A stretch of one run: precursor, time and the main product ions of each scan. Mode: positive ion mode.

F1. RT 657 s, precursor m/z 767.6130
TOP (50-100%): 278.1388, 322.1296. HIGH (15-50%): 232.1345, 250.1438, 290.1362, 304.1187, 424.2670. MID (4-15%): 184.0722, 211.0588, 217.1177, 246.1515, 251.1494, 263.0345, 276.1237, 279.1431, 294.1298, 312.1440, 323.1289, 324.1299, 334.2012, 336.1474, 340.1419, 340.2125, 409.2801, 425.2742, 445.1808, 480.3337, 508.3944, 526.4079, 551.4117, 554.3895, 568.4178, 572.4077, 623.4969, 692.4902, 764.5538.

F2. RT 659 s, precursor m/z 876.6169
TOP (50-100%): 873.6265, 876.6113. HIGH (15-50%): 575.5059, 872.6308, 874.6209. MID (4-15%): 207.1210, 212.0453, 217.1073, 290.1339, 344.1511, 377.1616, 377.2263, 385.2094, 387.3182, 412.3475, 413.2038, 437.2606, 456.1757, 549.2553, 559.2607, 559.4521, 564.2144, 588.2106, 682.4617, 690.4966, 701.4797, 753.6394, 755.6443, 757.5639, 761.4897, 794.6328, 795.6469, 816.6027, 817.6542, 841.5846, 874.5693.

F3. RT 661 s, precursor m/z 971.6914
TOP (50-100%): 971.6866. HIGH (15-50%): 899.7223, 911.6559, 912.6753. MID (4-15%): 203.1876, 210.9720, 277.2214, 334.1084, 356.0684, 367.2617, 404.2675, 425.1842, 444.2784, 446.1246, 467.1922, 481.2147, 508.3164, 577.5193, 635.5048, 643.5510, 670.4460, 676.3666, 745.0030, 803.5107, 826.7382, 853.6174, 870.4555, 889.6854, 900.7156, 901.7238, 909.7928, 914.6804, 953.8282, 967.7374, 968.6143, 968.6979.

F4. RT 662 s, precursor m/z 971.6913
TOP (50-100%): 971.6888. HIGH (15-50%): 911.6570. MID (4-15%): 237.1188, 296.2264, 355.0684, 356.0756, 371.0910, 407.1932, 415.0462, 428.2513, 460.2877, 467.1931, 488.9541, 563.3996, 575.4928, 620.4653, 624.3887, 626.4145, 651.5764, 666.4413, 689.5081, 701.4753, 779.4537, 803.5374, 832.5042, 833.5048, 836.5934, 858.6050, 889.6721, 890.7341, 910.8044, 912.6823, 912.7715, 969.6136, 969.7297, 970.0004.

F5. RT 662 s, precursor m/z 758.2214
TOP (50-100%): 299.0620, 359.0287. HIGH (15-50%): 225.0431, 239.0950, 281.0503, 300.0641, 341.0176, 355.0688, 360.0311, 415.0370, 429.0882. MID (4-15%): 221.0852, 227.0209, 240.0934, 266.9956, 282.0506, 285.0110, 301.0591, 342.0186, 343.0136, 344.9741, 356.0714, 357.0659, 361.0263, 416.0369, 417.0389, 430.0902, 431.0841, 503.1071. LOW (0-4%): 207.0336, 241.0949, 283.0455, 326.9602, 345.9756, 418.9993, 504.1070.

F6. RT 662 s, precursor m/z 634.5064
TOP (50-100%): 410.2524, 411.2519. HIGH (15-50%): 240.2050, 252.1278, 298.1249, 337.2711, 450.3684, 522.3598, 564.2193, 599.5006, 634.5076. MID (4-15%): 180.1823, 182.0407, 206.1162, 243.2116, 246.2260, 253.1361, 262.1055, 269.2275, 280.1115, 299.1417, 323.2177, 335.2701, 338.2746, 357.0562, 364.2553, 380.3539, 410.1721, 427.3660, 520.3770, 523.2917, 523.3827, 544.4959, 545.3740, 631.4676, 632.4962.

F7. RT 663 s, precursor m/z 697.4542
TOP (50-100%): 639.4905. HIGH (15-50%): 218.1254, 325.2121, 352.2440, 519.3734, 575.5036, 576.5086, 597.4813, 640.4966, 641.5074, 694.5194. MID (4-15%): 191.0708, 191.1388, 208.1215, 219.1083, 225.0409, 237.0692, 251.1631, 253.0780, 261.1865, 271.0803, 279.1926, 282.1351, 296.1783, 297.2062, 299.2614, 309.0822, 311.0563, 353.2501, 399.3642, 411.3426, 415.2253, 520.3645, 599.4953, 645.3810, 693.5092.

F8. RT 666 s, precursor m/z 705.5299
TOP (50-100%): 705.5249. HIGH (15-50%): 286.1404, 304.1566, 322.1606, 350.1610, 434.2896, 435.2867, 462.2831, 645.5143. MID (4-15%): 245.1714, 261.1837, 263.2319, 279.2233, 284.0542, 287.1531, 305.1581, 307.1924, 325.2083, 327.2092, 331.1182, 343.2029, 347.1844, 361.0207, 398.3429, 409.1842, 409.3040, 480.2969, 533.3801, 561.4941, 562.4894, 593.4043, 639.5167, 646.5206, 669.2930, 701.7266, 703.5250.

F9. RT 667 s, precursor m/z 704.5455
TOP (50-100%): 286.1425, 304.1547, 322.1654, 434.2895, 462.2826, 639.4991. HIGH (15-50%): 190.1204, 245.1172, 263.1277, 276.1570, 279.1979, 287.1514, 325.1926, 350.1610, 435.2930, 546.4121, 561.4825, 704.5459. MID (4-15%): 227.1097, 235.1281, 240.1367, 273.1114, 277.1583, 282.1399, 305.1566, 323.1653, 332.1489, 358.0648, 368.1756, 416.2831, 444.4498, 463.2888, 480.2776, 592.4011, 640.4951, 645.5056.

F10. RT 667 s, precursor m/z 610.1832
TOP (50-100%): 285.0106, 299.0621, 355.0688. HIGH (15-50%): 221.0852, 239.0946, 266.9960, 281.0498, 356.0703, 400.9843, 418.9952. MID (4-15%): 225.0435, 240.0940, 241.0934, 268.9846, 282.0549, 286.0083, 287.0049, 300.0619, 303.0229, 326.9699, 341.0210, 344.9768, 357.0699, 358.0675, 359.0254, 374.0721, 401.9873, 415.0411, 416.0428, 419.9973, 420.9922. LOW (0-4%): 196.9716, 209.1142, 269.9816, 304.0245, 373.0733.

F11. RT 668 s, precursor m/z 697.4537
TOP (50-100%): 639.4910. HIGH (15-50%): 640.5016. MID (4-15%): 206.1669, 213.1259, 216.1742, 218.1213, 233.1689, 243.1661, 246.2317, 247.1869, 253.0708, 261.1881, 263.2351, 290.2487, 297.2011, 310.3071, 328.3056, 337.2698, 343.2184, 345.2247, 352.2599, 359.2516, 406.2938, 407.2936, 417.2332, 534.4056, 577.5109, 577.5469, 586.4258, 597.4709, 604.4208, 637.3487, 638.3426, 641.4974, 675.3410, 694.7297.

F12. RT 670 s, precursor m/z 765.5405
TOP (50-100%): 301.0595, 765.5458. HIGH (15-50%): 225.0411, 281.0740, 283.0539, 299.0700, 300.0672, 302.0721, 343.0223, 358.0701, 359.0226, 361.0310, 362.0275, 363.0293, 418.0275, 419.0337, 599.4952, 600.5024, 621.4846, 622.4835, 762.5076, 763.1755. MID (4-15%): 208.8951, 227.0329, 282.0422, 284.0527, 303.0527, 347.9772, 356.0753, 359.0679, 417.0345, 424.2635, 431.0936, 476.9880, 707.5517, 720.4682.

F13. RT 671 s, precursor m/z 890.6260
TOP (50-100%): 890.6308. HIGH (15-50%): 209.0801, 259.2065, 279.0868, 283.2655, 286.0937, 332.1626, 595.4623, 597.4885, 625.5161, 639.5026, 706.4915, 830.6202, 832.5004, 833.5107, 886.6812, 888.8026. MID (4-15%): 180.0644, 183.1363, 309.2455, 312.2799, 346.1296, 359.1380, 376.1322, 387.2762, 388.1219, 409.2572, 540.3656, 573.4944, 599.5020, 608.2611, 695.4631, 724.5593, 831.6345, 886.5396, 887.6467.

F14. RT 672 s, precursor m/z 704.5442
TOP (50-100%): 286.1429, 304.1541, 322.1637, 350.1600, 434.2887, 462.2832. HIGH (15-50%): 190.1218, 245.1170, 287.1463, 305.1559, 323.1674, 435.2943, 463.2893. MID (4-15%): 217.1190, 226.1210, 227.1031, 235.1303, 240.1386, 258.1472, 263.1294, 276.1587, 281.1394, 332.1485, 351.1651, 368.1666, 388.2841, 416.2780, 464.2876, 480.2993, 546.4185, 547.4156, 574.4086, 575.4109, 592.4177, 593.4188. LOW (0-4%): 352.1717.

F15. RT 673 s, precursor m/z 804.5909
TOP (50-100%): 804.5953. HIGH (15-50%): 619.4761. MID (4-15%): 200.1371, 233.1077, 241.1930, 267.1519, 291.2105, 317.2487, 339.2845, 340.1860, 385.1388, 419.2485, 463.2142, 481.3299, 499.3317, 507.3448, 517.4180, 545.1107, 575.4973, 597.4894, 604.4488, 611.4946, 615.5967, 617.4750, 620.4746, 633.4117, 692.4630, 743.4401, 744.4607, 745.4941, 745.5770, 758.5336, 767.4296, 802.5579, 802.6086, 803.0778.

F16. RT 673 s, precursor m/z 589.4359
TOP (50-100%): 589.4312. HIGH (15-50%): 173.0986, 273.2566, 309.1240, 324.1444, 449.2982, 572.3469, 587.5329. MID (4-15%): 267.1897, 291.1530, 323.2151, 366.9644, 435.0108, 503.9972, 567.9890, 586.5146, 587.3755.

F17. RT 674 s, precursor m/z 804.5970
TOP (50-100%): 804.5978. HIGH (15-50%): 619.4724. MID (4-15%): 211.0549, 289.1067, 312.2436, 316.0778, 353.2385, 355.2639, 356.3153, 396.3344, 404.2589, 475.3434, 505.3607, 518.3744, 537.3699, 545.1039, 597.5137, 598.4876, 599.4839, 605.4375, 605.5493, 616.4918, 620.4708, 648.4650, 657.3962, 669.4865, 692.4828, 693.4748, 743.5239, 744.4887, 744.5816, 800.5458, 801.6526, 802.5414, 802.5892, 803.0838.

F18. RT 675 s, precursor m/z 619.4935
TOP (50-100%): 619.4879. HIGH (15-50%): 507.3655, 617.4751. MID (4-15%): 508.3630, 539.9863, 559.5336, 561.3150, 581.4240. LOW (0-4%): 240.0350, 295.1706, 346.2369, 359.2315, 362.3398, 395.2356, 405.1319, 471.3842, 505.3411, 508.4001, 557.4147, 557.4540, 559.4441, 574.3671, 616.6057, 617.5567.

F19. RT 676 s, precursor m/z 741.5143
TOP (50-100%): 599.5022, 741.5037. HIGH (15-50%): 601.5015. MID (4-15%): 193.1609, 229.9713, 245.2268, 263.1254, 281.1335, 291.2388, 306.1741, 306.2796, 325.3107, 341.1746, 348.1363, 381.3130, 385.2916, 429.2994, 437.2920, 463.2850, 464.2842, 474.0934, 492.3234, 521.3488, 531.0542, 587.5428, 600.5046, 631.8992, 669.2496, 713.5400, 737.5157, 738.4892, 738.7464, 739.4806, 739.5308. LOW (0-4%): 268.2678, 296.1764.

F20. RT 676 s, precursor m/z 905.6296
TOP (50-100%): 905.6306. HIGH (15-50%): 299.0602, 355.0758, 903.5960. MID (4-15%): 195.1413, 221.0824, 225.0417, 226.0418, 239.0925, 241.0961, 282.0655, 283.0435, 294.1017, 308.0519, 313.1152, 321.0992, 359.0246, 373.0757, 407.1752, 415.1777, 416.0179, 429.0833, 430.1047, 504.2713, 532.2747, 639.9382, 691.9811, 749.5954, 767.5386, 791.5345, 793.4813, 843.6207, 901.6134, 901.7297, 903.6992, 903.7743.

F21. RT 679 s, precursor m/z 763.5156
TOP (50-100%): 664.3167, 665.3126. HIGH (15-50%): 552.3296, 621.4803, 666.3156, 761.0507. MID (4-15%): 301.0568, 309.2837, 363.0204, 411.2859, 416.0427, 449.0974, 480.3007, 495.8300, 505.3341, 551.3277, 594.2878, 600.5064, 607.3937, 608.2497, 608.3940, 609.2551, 622.4991, 623.7451, 628.8674, 633.1467, 648.2920, 663.3054, 664.4568, 665.3907, 698.3111, 720.3948, 725.3562, 760.5499, 761.5893, 763.5196.

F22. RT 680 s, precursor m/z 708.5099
TOP (50-100%): 495.2624, 551.3292, 607.3877. HIGH (15-50%): 496.2677, 552.3268, 608.3885, 663.4509, 664.4567, 687.4497. MID (4-15%): 305.1570, 439.2030, 497.2694, 553.3304, 609.4009, 625.5217, 647.4223, 665.4594, 685.4423, 691.4064, 704.3320, 705.8309, 706.3456. LOW (0-4%): 248.0696, 251.0449, 351.1548, 357.0749, 440.2156, 514.5113, 551.3973, 575.4048, 608.4748, 610.3803, 662.4753, 663.3450, 663.5952, 669.4565.

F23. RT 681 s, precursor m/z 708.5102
TOP (50-100%): 495.2631, 551.3273, 607.3953. HIGH (15-50%): 552.3307, 608.3925, 663.4522. MID (4-15%): 439.2021, 496.2661, 497.2707, 498.2878, 553.3472, 609.4015, 648.4335, 664.4570, 665.4559, 669.4567, 687.4409. LOW (0-4%): 283.1666, 305.1572, 389.2570, 408.3272, 429.2741, 440.2023, 552.1865, 591.3873, 592.3715, 608.2798, 614.1108, 615.0250, 630.4797, 647.4325, 664.3192, 681.7927, 686.4321, 688.3361, 688.4755.

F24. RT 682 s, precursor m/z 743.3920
TOP (50-100%): 685.4316. HIGH (15-50%): 686.4365, 741.5031. MID (4-15%): 325.3091, 495.2578, 551.3303, 599.5050, 607.3934, 687.4431. LOW (0-4%): 342.1925, 355.2252, 386.2384, 460.2610, 497.3388, 559.3818, 576.9537, 600.5097, 608.3942, 663.4545, 688.4368, 740.4836, 741.5720.

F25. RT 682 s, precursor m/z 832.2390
TOP (50-100%): 355.0690. HIGH (15-50%): 239.0965, 299.0612, 300.0636, 356.0699, 359.0279, 415.0359. MID (4-15%): 221.0833, 223.0645, 225.0417, 240.0929, 266.9977, 281.0507, 282.0522, 285.0086, 286.0100, 295.1044, 301.0597, 341.0158, 344.9765, 357.0692, 358.0614, 360.0255, 361.0275, 373.0772, 416.0395, 418.9934, 429.0878, 430.0863, 489.0478. LOW (0-4%): 173.0806, 226.0433, 303.0178, 431.0829, 503.1065, 685.4363.

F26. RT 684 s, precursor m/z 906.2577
TOP (50-100%): 355.0695, 429.0893. HIGH (15-50%): 221.0832, 225.0429, 239.0935, 281.0524, 299.0614, 341.0215, 356.0710, 357.0653, 359.0248, 360.0252, 415.0347, 430.0856, 431.0836, 903.6115, 904.6140. MID (4-15%): 223.0651, 241.0968, 285.0074, 295.1000, 300.0604, 301.0570, 303.0190, 313.1060, 339.1106, 340.1153, 342.0141, 361.0229, 373.0888, 418.9989, 432.0864, 489.0573, 535.9805, 846.6141, 902.7310.

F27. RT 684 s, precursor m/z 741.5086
TOP (50-100%): 741.5067. HIGH (15-50%): 599.4985, 685.4344. MID (4-15%): 600.5094, 686.4349. LOW (0-4%): 175.1541, 177.1609, 180.0954, 219.0047, 306.2767, 319.2609, 320.0710, 325.3038, 333.1851, 342.1696, 343.1648, 349.1210, 373.2369, 397.3512, 464.2779, 521.2978, 527.0364, 552.3705, 561.3494, 579.4456, 620.4426, 633.3950, 664.4830, 681.4650, 685.3359, 687.4449, 707.4359, 737.4723, 738.5384, 739.4867, 739.7059.

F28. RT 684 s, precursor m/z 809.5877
TOP (50-100%): 236.0275, 809.5941. HIGH (15-50%): 575.5010, 597.4768. MID (4-15%): 205.1987, 211.0948, 237.0316, 238.0364, 355.2008, 430.2886, 507.3632, 529.3536, 530.3569, 598.4874, 625.5149, 685.4485, 686.6227, 695.4519, 746.4788, 747.4850, 806.5983. LOW (0-4%): 217.0840, 433.2402, 515.3163, 554.2797, 560.9646, 599.5085, 607.4102, 659.3737, 675.4763, 678.6302, 687.6207, 689.5696, 696.4913, 805.5923, 808.0179.

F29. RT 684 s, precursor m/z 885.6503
TOP (50-100%): 885.6520. HIGH (15-50%): 237.0794, 239.0791. MID (4-15%): 240.0783, 601.5043, 773.5288, 832.5312, 882.5955, 883.2368. LOW (0-4%): 131.9273, 187.1420, 201.1607, 217.1058, 218.1078, 223.1524, 226.1316, 228.0612, 238.0806, 305.1012, 310.2763, 312.1073, 315.1136, 329.1826, 339.1165, 342.0153, 413.1755, 441.3508, 480.3015, 492.3485, 576.4144, 599.4968, 600.5213, 747.0859, 775.5651, 830.6072, 859.6045.

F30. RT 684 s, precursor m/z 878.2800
TOP (50-100%): 237.0791. HIGH (15-50%): 217.1053, 238.0790. MID (4-15%): 223.0643, 239.0764, 311.0988, 519.3461. LOW (0-4%): 225.0593, 299.0565, 312.0975, 313.1041, 445.2648, 575.3969, 649.4736.

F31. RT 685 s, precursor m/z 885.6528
TOP (50-100%): 885.6545. HIGH (15-50%): 237.0789, 238.0803. MID (4-15%): 198.0790, 225.0576, 239.0872, 241.0746, 333.1457, 409.3108, 519.3352, 575.5036, 589.4863, 610.8198, 650.5081, 686.4573, 821.6411, 883.2372. LOW (0-4%): 240.0737, 300.0612, 301.0493, 311.1097, 313.2705, 314.1140, 323.1023, 335.1514, 337.2221, 432.3146, 487.3627, 564.2156, 689.4802, 697.5068, 762.5986, 819.5284, 862.7620, 882.7251, 883.2973.

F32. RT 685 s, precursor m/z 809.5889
TOP (50-100%): 236.0290. HIGH (15-50%): 575.5027, 809.5961. MID (4-15%): 219.1723, 220.1734, 227.1263, 228.1325, 233.1709, 240.2391, 263.2458, 307.1343, 338.1278, 369.2562, 422.2500, 427.9566, 530.3513, 576.5106, 577.5038, 579.6571, 597.4816, 598.4896, 599.4731, 618.4584, 633.4130, 640.8267, 675.4451, 685.4493, 695.4797, 696.2950, 696.4698, 742.5067, 806.5834, 806.7493, 806.9899, 807.5678, 808.0152.

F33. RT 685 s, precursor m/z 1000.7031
TOP (50-100%): 1000.7022. HIGH (15-50%): 998.7021. MID (4-15%): 181.1008, 225.0458, 239.0838, 289.0979, 337.1286, 355.0872, 356.0750, 359.0233, 360.0318, 367.0983, 371.1090, 388.1733, 392.1769, 415.0372, 429.0865, 434.1768, 445.1064, 446.1343, 453.1911, 459.2505, 462.9417, 463.0962, 490.2428, 493.2005, 582.3570, 615.4375, 805.5928, 832.4952, 938.6929, 940.0989, 940.6899, 958.9673, 996.7140, 997.7400.

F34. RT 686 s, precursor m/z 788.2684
TOP (50-100%): 237.0788. HIGH (15-50%): 238.0805, 575.5010. MID (4-15%): 239.0766, 311.0970, 786.5928. LOW (0-4%): 184.0714, 223.0608, 263.2494, 551.3303, 576.5105, 577.5105, 607.3805, 719.5320, 785.5862.

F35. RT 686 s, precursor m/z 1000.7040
TOP (50-100%): 1000.7073. HIGH (15-50%): 355.0685, 434.1905, 998.6816. MID (4-15%): 223.0783, 293.1712, 299.0602, 302.1793, 338.1269, 338.1733, 341.2557, 347.0765, 360.0282, 375.1691, 382.1216, 388.1715, 434.1600, 436.1971, 441.1893, 450.2537, 457.2726, 460.3323, 468.2695, 601.4727, 625.5208, 669.9634, 670.9634, 684.9778, 685.0257, 793.4830, 824.5397, 883.2537, 884.2369, 940.2648, 947.5644, 997.6697.

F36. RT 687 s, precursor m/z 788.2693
TOP (50-100%): 237.0781. HIGH (15-50%): 238.0802. MID (4-15%): 207.0687, 223.0636, 225.0432, 227.0156, 239.0800, 311.0949, 314.1242, 575.5001, 576.5056, 785.4911, 785.5930. LOW (0-4%): 224.0682, 227.0461, 237.1199, 237.1578, 241.0977, 246.1891, 255.0859, 281.0418, 311.1250, 312.1069, 313.0953, 337.1368, 341.0257, 355.0725, 439.2231, 551.3248, 577.5145, 679.3871, 731.5889, 785.6667, 786.0012, 786.4903, 786.5908.

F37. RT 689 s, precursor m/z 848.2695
TOP (50-100%): 355.0671, 359.0297. HIGH (15-50%): 223.0642, 285.0088, 299.0632, 356.0697, 357.0670, 371.0989, 429.0891, 705.4953. MID (4-15%): 183.1958, 226.0518, 281.0475, 286.0166, 297.0842, 298.0810, 300.0653, 341.0143, 344.9794, 358.0681, 360.0311, 361.0270, 372.1115, 373.0845, 415.0405, 416.0432, 430.0881, 431.0827, 681.5047, 706.4920, 731.5699, 808.0051, 831.6432, 832.4519, 832.6318, 846.6505.

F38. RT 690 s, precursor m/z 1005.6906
TOP (50-100%): 1005.6787. HIGH (15-50%): 291.2256, 337.1261, 338.1262, 342.1644, 353.1176, 357.0755, 359.0272, 406.1776, 430.0771, 467.2551, 944.2402, 945.2260, 946.2156, 946.2537, 947.7032, 1001.6972, 1002.7152, 1003.2408, 1003.6991, 1003.7728, 1004.1876. MID (4-15%): 281.0485, 299.1245, 303.0182, 360.0211, 361.0292, 373.0954, 374.0981, 384.2106, 388.1855, 434.0791, 619.4144, 663.3847, 883.2316, 947.2552.

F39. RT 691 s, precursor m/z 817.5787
TOP (50-100%): 817.5728. MID (4-15%): 226.9242, 236.0207, 249.0728, 251.0826, 293.0762, 295.0838, 351.1538, 369.2278, 397.2188, 434.3123, 449.1541, 449.2857, 458.2912, 685.5432, 705.4393, 707.4750, 730.9613, 815.0248, 815.1167, 815.5768, 816.0369. LOW (0-4%): 203.0714, 223.0913, 267.0821, 313.0819, 314.0916, 370.1366, 565.0794, 597.4711, 608.4128, 627.4747, 646.4716, 650.5765, 747.6101, 815.0682.

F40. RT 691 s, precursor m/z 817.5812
TOP (50-100%): 817.5768. MID (4-15%): 222.9746, 223.0930, 234.1547, 251.1760, 265.0780, 293.0644, 295.0741, 313.0931, 367.1299, 369.1447, 378.3026, 389.2024, 426.2260, 506.3201, 534.3421, 661.4423, 705.4500, 706.4968, 708.4821, 815.0426, 815.5680. LOW (0-4%): 203.0650, 262.1436, 277.0755, 277.1475, 305.1335, 308.2870, 418.9907, 454.2922, 564.5053, 602.5149, 611.4594, 693.9815, 745.6887, 813.5892.

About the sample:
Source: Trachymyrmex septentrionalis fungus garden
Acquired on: maXis
Sample: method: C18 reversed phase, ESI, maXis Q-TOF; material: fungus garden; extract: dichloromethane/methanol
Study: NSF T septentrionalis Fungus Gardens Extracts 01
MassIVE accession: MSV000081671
